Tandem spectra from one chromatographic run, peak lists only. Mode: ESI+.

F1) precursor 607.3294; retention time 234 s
mz,Relative
89.0604,1
124.0767,2
180.1026,16
181.1061,2
216.1328,1
217.1341,1
303.1717,9
304.1752,2
305.1851,1
314.8735,1
316.1409,1
317.1483,1
329.1897,1
344.1652,1
359.1672,1
419.2228,2
426.2474,1
437.2349,1
480.2203,1
483.2156,1
484.2421,1
562.2338,1
568.3405,1
587.3392,1
591.1738,1
593.0062,1
603.3846,1
604.3760,1
605.3024,1
605.3844,1
607.3306,100

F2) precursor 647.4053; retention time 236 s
mz,Relative
89.0618,9
133.0854,7
177.1140,4
197.1194,5
215.1268,100
216.1295,15
241.1407,6
259.1529,14
303.1782,13
347.2110,5
611.3587,7
612.3611,5
629.3707,11
630.3699,7
647.4031,23

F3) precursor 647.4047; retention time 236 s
mz,Relative
89.0600,9
133.0836,8
197.1148,3
215.1275,100
216.1308,9
259.1509,9
303.1800,11
304.1792,3
347.2043,10
391.2322,3
611.3667,6
612.3713,4
629.3754,15
630.3797,5
647.4059,22

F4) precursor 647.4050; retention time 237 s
mz,Relative
89.0597,11
125.0613,4
125.0958,5
133.0845,11
171.0994,4
197.1179,6
215.1271,100
216.1286,17
241.1476,4
259.1523,14
260.1570,5
303.1925,4
347.2107,5
391.2296,3
567.3444,3
611.3580,15
612.3704,5
629.3711,24
630.3713,3
644.0065,5
644.3252,4
647.4053,26

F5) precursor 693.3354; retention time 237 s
mz,Relative
83.0865,10
89.0600,11
111.0822,11
122.0639,11
126.0605,16
126.0897,10
133.0844,30
177.1052,11
180.0628,16
215.1273,100
215.2279,10
216.1315,11
222.0710,13
226.0893,12
240.0876,15
241.1217,14
259.1520,30
295.6950,10
304.1998,12
306.0994,19
325.1277,13
347.1618,11
347.2115,13
351.1452,11
501.1783,10
568.2610,18
569.2823,19
580.3378,11
655.3948,31
673.3947,23
678.3358,12
690.3450,12
690.4194,49
691.3755,28
691.4476,45
693.3303,28

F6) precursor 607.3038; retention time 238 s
mz,Relative
80.0543,4
89.0629,4
124.0741,9
133.0852,5
144.0793,4
164.0685,9
165.0753,3
177.1117,6
180.1016,100
181.1051,12
182.0800,8
287.1392,7
303.1688,58
304.1704,18
305.1859,7
315.1316,6
317.1486,4
482.2257,14
483.2355,3
484.2394,6
484.2765,3

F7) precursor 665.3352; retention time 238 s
mz,Relative
101.0983,4
148.1127,4
151.0144,6
177.1057,4
188.0728,5
196.1082,5
199.1259,7
217.1367,4
287.1523,6
292.2175,5
296.2241,4
308.0808,6
319.1616,4
343.1546,4
371.2281,4
375.7274,7
405.1634,5
409.2787,4
413.1794,6
438.1483,4
452.2252,6
482.2588,6
498.2100,4
513.6810,4
520.2222,5
563.2956,5
570.2656,5
595.3640,4
622.0248,4
622.0524,8
639.3417,4
647.3541,5
662.3968,6
663.2464,4
663.3651,7
665.3370,100

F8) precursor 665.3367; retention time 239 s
mz,Relative
100.9462,8
120.0654,12
177.1110,12
185.1153,8
190.1266,16
206.0508,9
207.0529,13
219.1108,14
224.0672,9
233.1075,20
235.8562,8
247.0980,9
259.1790,15
269.1898,11
287.1497,9
330.0871,9
345.1845,8
373.2321,9
398.2087,10
411.1127,9
436.1463,15
510.7085,12
520.1590,10
521.1780,9
526.9324,13
533.7874,9
620.1733,9
628.8520,11
644.3134,12
645.1280,9
654.6563,10
658.0412,9
662.3776,12
662.8576,10
663.3633,17
665.3325,100

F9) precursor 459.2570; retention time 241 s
mz,Relative
85.0638,6
90.0644,9
99.0457,9
122.1044,7
126.0921,6
146.0120,6
147.1173,8
155.0659,7
180.1020,11
199.1288,7
211.1065,5
236.0563,7
251.1464,6
252.8343,8
256.0522,6
257.2325,8
269.1887,6
271.9174,6
289.1979,6
290.2176,7
302.0958,6
305.0452,6
309.1260,6
324.2058,6
329.0263,6
336.1481,7
341.2149,6
348.8064,11
352.6703,6
381.1949,8
403.2441,6
421.3110,6
426.2344,8
446.9730,7
456.2804,11
459.2548,100

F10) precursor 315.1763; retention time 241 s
mz,Relative
116.0031,5
125.0928,8
132.0139,4
134.0004,7
137.1307,4
145.0994,7
164.1287,7
174.0842,11
198.0952,11
199.1033,8
209.0962,4
211.1365,8
213.2054,9
227.2018,4
229.1439,4
243.1665,7
245.0809,4
254.1522,11
263.1047,6
272.9204,5
291.1754,5
297.1391,4
297.2383,6
313.2290,6
315.1738,100

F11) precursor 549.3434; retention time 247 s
mz,Relative
89.0585,6
117.0931,5
177.1098,6
199.1311,24
200.1314,5
221.1427,4
225.1396,3
272.1534,6
298.1609,4
299.1695,8
300.1832,12
301.1865,15
302.1929,6
353.2109,3
371.1956,3
424.2564,10
425.2533,4
426.2679,12
427.2859,4
546.3080,4
547.3102,100
549.3412,58

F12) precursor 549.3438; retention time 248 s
mz,Relative
83.0874,4
89.0615,6
115.0753,4
120.0828,2
162.0889,4
175.0984,3
199.1336,35
200.1380,5
211.1246,2
212.1215,3
227.1541,5
228.1563,4
237.1439,4
257.1624,3
259.2026,3
271.1423,4
272.1546,3
285.1608,3
286.1656,4
290.1765,2
297.1554,3
298.1636,2
299.1723,19
300.1815,36
301.1908,14
302.1891,7
303.1699,3
318.1058,2
424.2558,20
425.2597,13
426.2768,18
427.2751,4
490.2121,3
546.3571,2
547.3088,55
549.3418,100

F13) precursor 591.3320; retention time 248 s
mz,Relative
89.0581,7
133.0835,6
159.0673,2
166.0908,2
177.1113,7
180.1012,5
181.1010,2
187.1121,4
199.1278,7
226.1188,3
238.2136,2
244.1541,2
250.1253,2
258.1549,2
299.1342,4
303.1695,4
331.2245,3
333.2122,2
345.1800,20
364.6815,3
407.1521,2
448.2131,2
464.1429,2
465.2174,2
466.2363,4
470.2313,2
470.2604,3
484.2717,2
516.3572,2
526.7745,3
543.5400,3
549.9601,2
587.0477,2
589.3094,5
589.4280,2
591.3332,100

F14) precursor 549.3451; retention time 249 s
mz,Relative
76.1096,2
133.0868,2
134.0989,2
164.0680,2
166.0901,3
183.1376,2
184.1015,2
198.1127,2
199.1317,20
200.1360,3
213.1406,5
220.1295,2
223.0798,2
225.1323,2
227.1524,4
241.1675,6
281.0282,1
297.1634,2
299.1736,26
299.9064,2
300.1817,43
301.1858,14
302.1920,3
391.2350,2
406.1586,2
424.2566,16
425.2645,11
426.2754,14
427.2731,3
428.2966,2
493.3407,1
494.2465,2
529.2780,1
533.0164,1
547.2985,13
549.3452,100

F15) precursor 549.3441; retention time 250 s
mz,Relative
109.1015,4
155.0997,2
180.0979,4
183.1341,3
199.1318,12
200.1368,4
213.1361,3
223.1230,2
226.1418,4
227.1524,13
239.1552,2
240.1520,5
241.1766,3
270.1372,3
271.1487,4
285.1623,4
299.1743,56
300.1821,78
301.1904,26
302.1931,8
305.1878,3
327.1023,3
389.1460,2
395.1568,2
424.2599,13
425.2630,8
426.1285,3
426.2751,14
427.2745,5
479.0661,3
485.1904,2
531.3032,4
543.3027,3
547.2662,4
547.3154,9
549.3447,100

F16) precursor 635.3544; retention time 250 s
mz,Relative
80.0522,3
102.0671,6
133.0869,5
144.0677,3
147.1014,3
166.0917,4
168.0652,4
173.0982,3
179.1662,3
180.1011,80
181.1034,4
199.1383,4
202.0827,10
204.0632,4
206.0786,3
297.1143,3
305.1861,8
315.1391,4
316.1750,3
316.7308,3
327.1691,5
329.1511,4
331.1664,36
343.1594,3
344.1690,4
345.1848,7
347.1573,26
373.2014,3
453.7358,3
468.2385,3
470.2587,6
497.2166,3
632.3553,4
632.8325,4
633.3193,8
635.3586,100

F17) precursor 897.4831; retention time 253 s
mz,Relative
132.9852,4
180.1059,10
190.0788,5
261.1314,21
303.1604,7
304.1753,8
320.1260,8
343.6562,5
343.8928,5
345.1835,5
350.0402,5
375.1999,5
420.2339,6
429.2011,6
435.1727,5
449.2941,5
451.2578,5
462.1980,5
467.5700,6
471.2745,5
525.3192,6
538.6525,5
561.3179,6
574.2023,5
577.3151,7
598.1082,5
605.3150,6
618.3182,5
674.1515,6
679.2200,5
713.2916,5
729.1621,5
847.2213,5
886.9595,8
895.4730,5
897.4789,100

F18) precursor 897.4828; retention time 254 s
mz,Relative
83.0852,9
138.0926,7
180.1005,8
190.0784,21
213.1314,7
216.9507,9
227.1331,7
281.1504,10
283.1779,9
303.1724,43
304.1682,23
312.0353,11
338.1384,8
401.2052,7
415.1507,8
425.1970,9
428.2292,8
431.7253,8
452.1489,8
464.2243,14
497.0918,7
543.3091,11
557.2133,9
577.3177,15
605.2993,19
608.3387,8
622.6609,7
649.2776,8
649.4952,11
711.1833,11
720.8024,10
765.3071,11
826.5102,7
858.4122,9
893.3300,8
897.4921,100

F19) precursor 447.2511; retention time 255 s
mz,Relative
89.0584,8
143.0802,10
151.1108,7
159.0018,11
169.1006,7
174.1225,7
175.1139,10
188.1403,9
193.0556,18
193.0864,8
219.0697,8
243.0529,10
265.1858,9
273.1819,10
285.1387,8
287.1705,9
291.1547,8
293.1844,16
303.1721,7
322.1523,13
325.1130,12
343.1573,8
351.2193,10
351.2701,8
354.8363,8
356.6766,9
363.0948,8
375.2528,9
402.2890,9
406.1011,10
407.7126,10
410.2727,8
445.1340,11
445.2193,16
445.2918,11
447.2567,100

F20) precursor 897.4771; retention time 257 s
mz,Relative
142.0651,4
148.0754,5
190.0845,4
261.1292,4
302.2480,4
303.1413,20
303.1683,16
304.1685,6
315.1673,6
316.1710,4
325.1571,6
359.0497,4
367.1002,4
390.9870,5
410.2208,4
422.2115,4
452.2221,5
484.2537,9
516.2579,5
519.9976,4
543.3148,4
565.3143,4
577.3041,19
587.3023,6
605.3033,6
607.3201,6
617.3303,11
680.3476,4
731.1863,4
739.8536,4
858.4930,4
859.4985,4
880.4981,5
881.5049,4
895.3691,4
897.4850,100

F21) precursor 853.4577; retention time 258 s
mz,Relative
87.0426,12
133.0844,10
148.0853,13
159.0791,9
177.0856,9
193.1048,10
217.1029,21
238.1384,11
259.1117,31
303.1691,17
304.1751,13
401.1040,12
415.2768,10
499.2788,17
516.2518,15
535.3480,12
560.2662,11
561.2854,16
562.2853,16
565.2859,11
595.3433,18
605.2911,12
617.3481,18
619.3389,13
683.2731,11
718.3813,11
731.1345,10
748.1595,10
777.3345,10
788.1770,10
815.3448,10
835.4490,22
850.4641,14
850.5228,18
851.5317,12
853.4625,100

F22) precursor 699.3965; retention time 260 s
mz,Relative
166.0846,4
192.1045,5
210.1113,6
211.1129,5
220.0986,4
222.1116,5
264.1205,11
265.1288,5
280.1180,8
282.1348,25
283.1319,4
303.1685,5
323.1748,4
335.1964,5
345.1754,4
347.1927,7
348.1982,4
379.2256,8
389.2099,6
407.2163,100
408.2177,16
595.3586,5
699.4034,5

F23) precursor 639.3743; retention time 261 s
mz,Relative
126.0921,9
134.0947,4
186.0882,4
194.1149,5
204.0995,27
205.1063,5
206.1137,5
215.0782,4
222.1121,100
223.1174,19
254.1736,9
286.1878,4
289.1592,6
293.1848,11
295.1495,5
296.1403,5
302.0559,5
303.1708,58
304.1742,6
329.1806,5
345.1831,11
347.1969,82
348.1912,18
369.1900,9
376.9842,4
382.2834,4
389.0091,4
389.2200,5
454.6992,4
554.3149,4
575.7811,5
583.3393,6
619.3086,6
625.6572,4
634.9168,6
636.3542,7

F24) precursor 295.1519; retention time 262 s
mz,Relative
84.0816,8
84.9628,6
92.0592,8
101.0583,8
105.0363,6
108.0824,6
109.0986,5
123.0417,5
127.1469,6
135.1186,5
137.1349,5
153.1323,8
159.0914,5
168.1020,14
169.1063,5
173.1183,8
177.1261,6
195.1365,6
207.0370,7
211.1302,6
235.1331,10
261.2261,6
265.0974,8
268.9223,6
283.1357,7
295.1505,100

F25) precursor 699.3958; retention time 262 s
mz,Relative
166.0862,3
174.0903,7
178.0868,5
192.1014,4
210.1134,12
220.0962,3
222.1085,3
254.1288,3
264.1216,16
265.1277,5
282.1313,33
283.1372,4
345.1717,4
346.1937,4
347.1982,8
379.2213,6
407.2172,100
408.2215,17
409.2175,6
595.3436,5
596.3509,4
681.3825,4
691.3609,3

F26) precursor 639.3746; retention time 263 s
mz,Relative
120.0812,5
166.0618,6
193.1070,7
204.1028,24
205.1060,5
222.1106,59
223.8141,6
239.1117,5
293.1882,19
298.1739,5
299.7044,8
302.2880,5
303.1241,6
303.1708,100
304.1773,21
322.1893,5
329.1495,5
329.1909,5
330.1853,5
345.1376,6
345.1734,6
347.1992,29
348.2018,8
413.1904,5
419.1075,7
429.1170,6
432.2701,5
457.9912,6
521.2632,6
558.9654,5
560.2235,5
563.3014,5
593.4212,5
595.6926,5
636.3545,23
637.3567,7

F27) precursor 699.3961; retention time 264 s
mz,Relative
89.0620,4
126.0936,3
150.0935,3
164.1102,3
166.0806,4
174.0888,10
192.1002,8
210.1111,7
211.1134,5
220.1028,10
222.1071,4
254.1405,6
264.1210,19
266.1299,3
282.1322,30
283.1391,8
285.1657,4
287.1420,3
303.1710,4
317.1950,4
335.1996,4
347.1961,16
348.2029,3
379.2222,16
380.2387,6
381.2334,4
389.2090,5
406.2230,3
407.2176,100
408.2205,24
470.2620,9
541.0975,3
595.3557,10
679.3839,3
681.3895,9
699.3926,4

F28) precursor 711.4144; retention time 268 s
mz,Relative
101.0613,6
143.1055,4
170.0619,6
188.1044,5
215.0407,3
220.0730,4
229.1763,4
234.1067,4
249.1899,6
258.1960,4
275.1925,4
278.1389,4
279.2275,3
292.1489,5
341.1892,5
345.1280,4
345.1744,6
347.2146,4
353.0970,4
367.2126,4
369.1833,4
375.0570,6
434.3922,4
446.2937,5
468.2160,4
494.7375,4
501.1258,4
551.2551,4
623.0518,4
636.3264,4
641.8604,4
650.9835,5
691.3470,4
708.4081,4
709.3817,5
711.4179,100

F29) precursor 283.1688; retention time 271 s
mz,Relative
99.0820,7
107.0493,100
108.0538,14
133.0673,28
135.1183,8
147.0787,7
175.1100,9
189.0346,9
189.1284,17
190.1315,13
222.2039,10
236.1047,6
241.1058,12
260.1221,8
264.9025,6

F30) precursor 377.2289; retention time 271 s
mz,Relative
91.0543,6
150.0435,9
160.1232,5
167.0101,6
181.1573,5
191.1043,6
192.0966,5
195.1198,7
203.1009,6
215.0189,7
215.0804,7
220.1671,6
227.1155,7
227.1987,8
235.2040,6
239.1958,7
249.1777,7
255.9368,6
273.1915,5
277.1857,7
309.1388,9
319.1589,12
323.1667,5
325.2049,9
340.1915,6
343.0774,6
349.1703,8
355.2044,5
359.2257,6
360.2191,5
361.2837,16
366.2359,11
367.1609,9
369.0117,7
375.1344,6
377.2259,100

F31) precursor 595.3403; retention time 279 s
mz,Relative
89.0623,8
127.0755,10
150.0849,10
180.1013,100
190.0843,9
223.0821,10
238.9146,8
240.1605,10
254.0941,10
256.0285,8
277.0911,9
293.1922,10
300.1798,9
303.1604,12
304.1795,8
305.1844,20
308.1306,9
316.8918,11
345.1779,26
354.2271,10
362.1669,11
380.6505,10
417.3108,8
469.2556,8
470.2649,19
473.3018,9
475.2123,8
479.2438,10
506.3390,9
545.6465,8
546.2645,13
555.2730,9
557.1703,10
591.3999,8
592.3927,15
593.3488,12

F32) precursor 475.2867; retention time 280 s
mz,Relative
97.0648,6
101.0604,6
120.0563,5
138.1006,5
163.0768,5
168.1031,6
180.0738,5
203.1841,8
211.1588,8
223.1222,5
237.1524,5
240.2254,7
241.1162,7
248.0993,6
255.1586,5
281.1659,6
293.1270,7
295.2178,6
299.1704,6
311.1154,6
315.1708,5
322.2859,6
324.9468,6
374.2278,5
377.2482,5
390.0949,6
394.2777,8
417.2431,6
429.2859,8
451.2018,8
460.2854,5
463.2039,5
468.3152,8
472.3435,5
473.2507,9
475.2857,100

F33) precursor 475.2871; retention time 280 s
mz,Relative
108.0416,4
109.0655,4
113.0626,6
121.1009,4
135.0674,4
141.0879,4
155.0867,3
177.0601,4
191.0681,5
199.0963,4
225.1489,4
235.1726,4
249.1443,4
256.9475,3
261.0836,4
284.1547,3
289.2258,4
293.1810,5
310.9635,3
330.1168,3
331.2018,5
349.2143,6
349.6978,6
371.2410,10
399.2094,3
401.2193,3
402.1703,6
415.1174,4
416.2667,5
423.2289,3
429.2868,4
459.2660,4
464.7896,5
472.0701,3
473.2687,11
475.2868,100

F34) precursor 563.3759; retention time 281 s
mz,Relative
113.8945,7
123.1150,4
124.0786,5
131.0875,4
135.1196,7
157.0806,4
161.0934,5
181.0804,5
202.0880,5
213.0002,4
213.1259,7
239.0726,6
239.1622,7
253.1145,4
275.1822,6
295.1792,6
308.9790,8
313.1436,4
343.1921,5
367.1362,5
407.7521,4
421.2727,5
428.1939,4
429.2704,5
433.3924,5
449.1472,6
452.4660,6
484.6967,5
525.2441,6
536.3309,5
554.3271,6
559.6855,4
561.2473,5
561.3167,25
561.3822,5
563.3797,100

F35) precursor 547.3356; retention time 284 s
mz,Relative
89.0616,32
107.0881,11
126.0926,35
131.0091,10
131.0833,11
147.1138,9
162.1467,12
180.1008,73
181.1032,32
185.1355,9
219.1109,10
255.1070,10
255.1482,29
255.2258,13
261.0193,10
262.8844,12
269.1260,9
281.1908,9
305.1597,9
305.1856,39
310.1609,9
322.9892,10
340.6912,19
367.2704,9
398.2321,10
431.2667,11
433.1221,11
440.8887,10
476.5077,12
532.2346,10
540.3044,10
544.2921,12
545.2712,13
545.3279,100
545.5483,14
547.3410,74

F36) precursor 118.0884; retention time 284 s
mz,Relative
76.9398,13
99.9005,11
118.0846,100

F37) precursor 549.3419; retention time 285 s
mz,Relative
99.0449,5
121.0915,7
124.0755,5
126.0902,7
127.8716,4
132.0790,5
133.0840,6
134.0974,17
135.1180,5
148.0698,4
150.0933,6
167.8578,4
180.1016,100
181.0966,6
204.9730,5
215.1221,6
239.0182,5
255.1478,4
256.1545,4
257.1225,5
257.1640,27
258.1660,6
273.1365,4
273.1646,8
277.0264,4
305.1813,31
306.1818,8
394.1936,4
422.2343,5
422.2631,7
443.2478,4
457.2885,4
494.0000,4
498.3175,10
546.3377,4
547.3276,15

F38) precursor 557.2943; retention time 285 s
mz,Relative
107.0877,5
126.0897,5
131.0690,7
149.0989,7
161.1006,6
163.1539,6
169.1009,5
179.9136,6
180.1022,8
187.1100,5
207.0559,11
207.0875,5
215.1304,6
218.1245,7
220.2343,5
254.1389,5
263.1703,8
278.0944,6
281.1198,6
283.1271,5
297.1716,8
303.1756,14
341.1780,6
375.1802,8
436.2276,6
451.1005,6
500.3175,6
503.3429,6
506.1488,8
509.2837,8
513.3137,5
521.3499,6
555.2375,7
555.3176,9
555.3849,9
557.2910,100

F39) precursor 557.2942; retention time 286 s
mz,Relative
91.0561,6
117.0881,7
142.0264,7
149.0923,7
150.0152,8
151.1228,9
167.1404,9
175.1457,9
180.0664,9
180.0992,9
195.1067,8
225.1887,8
229.1020,8
238.1871,9
243.0525,8
263.1342,7
291.0261,11
293.0842,7
338.0707,7
347.1773,8
348.2350,12
376.1167,7
409.7138,7
411.2662,13
419.2091,7
427.0415,8
460.8877,9
464.2537,8
472.2762,7
478.7919,7
483.7569,7
493.1903,7
514.6158,8
534.8157,7
555.3225,7
557.2940,100

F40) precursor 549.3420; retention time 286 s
mz,Relative
87.0450,3
89.0549,4
133.0866,6
134.0975,12
162.9916,3
166.0918,4
177.1357,3
180.1007,100
181.1131,8
207.0726,3
236.9131,3
239.1612,3
249.1590,3
257.1629,39
258.1678,4
270.1795,3
300.1889,3
305.1516,3
305.1885,20
306.1908,7
330.1813,3
347.2030,3
377.6565,4
422.2391,10
424.2519,6
505.2698,4
527.0927,3
528.3884,4
531.2536,3
547.2832,4
547.3329,16

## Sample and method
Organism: Homo sapiens
Mass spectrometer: maXis impact HD
Preparation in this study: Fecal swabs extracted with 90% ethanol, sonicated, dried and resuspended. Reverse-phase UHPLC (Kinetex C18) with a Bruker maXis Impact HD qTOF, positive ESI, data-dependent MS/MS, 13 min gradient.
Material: stool (fecal swab)
Method: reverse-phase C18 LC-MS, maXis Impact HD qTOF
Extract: 90% ethanol-water
Project: American Gut Phase 1 - Metabolomics
